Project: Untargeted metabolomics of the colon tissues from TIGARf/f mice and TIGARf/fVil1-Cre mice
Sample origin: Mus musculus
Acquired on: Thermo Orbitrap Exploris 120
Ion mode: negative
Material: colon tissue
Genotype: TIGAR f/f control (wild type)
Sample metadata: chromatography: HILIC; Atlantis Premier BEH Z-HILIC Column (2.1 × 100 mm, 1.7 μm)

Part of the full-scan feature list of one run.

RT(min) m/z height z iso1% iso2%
7.30 89.0244 9.7e5 - - -
7.30 112.0517 6.9e5 - - -
7.31 230.0758 9.2e5 - - -
7.31 141.0170 1.4e6 - - -
7.32 89.0244 9.5e5 - - -
7.32 168.9894 1.5e6 - - -
7.33 143.9915 3.3e5 - - -
7.34 168.9894 1.5e6 - - -
7.35 191.0197 4.6e5 - - -
7.36 143.9915 3.5e5 - - -
7.37 168.9894 1.5e6 - - -
7.39 112.0517 7.0e5 - - -
7.39 88.0404 5.3e5 - - -
7.39 143.9915 4.1e5 - - -
7.42 112.0517 6.6e5 - - -
7.44 481.9770 9.5e5 1 10 4
7.45 143.9915 5.2e5 - - -
7.46 83.0251 5.4e5 - - -
7.47 503.9591 3.2e5 - - -
7.48 191.0197 3.4e5 - - -
7.49 141.0170 1.7e6 - - -
7.49 143.9915 5.5e5 - - -
7.50 88.0404 4.8e5 - - -
7.54 112.0517 6.7e5 - - -
7.54 88.0404 4.9e5 - - -
7.54 116.9286 4.3e5 - - -
7.56 141.0169 1.8e6 - - -
7.56 143.9915 5.9e5 - - -
7.56 88.0404 4.6e5 - - -
7.57 145.0983 4.6e5 - - -
7.57 168.9894 1.6e6 - - -
7.58 143.9915 6.2e5 - - -
7.58 145.0983 4.2e5 - - -
7.61 143.9915 6.4e5 - - -
7.61 88.0404 4.6e5 - - -
7.62 141.0170 1.8e6 - - -
7.65 143.9915 6.5e5 - - -
7.65 88.0404 4.9e5 - - -
7.68 141.0170 1.9e6 - - -
7.68 143.9915 6.9e5 - - -
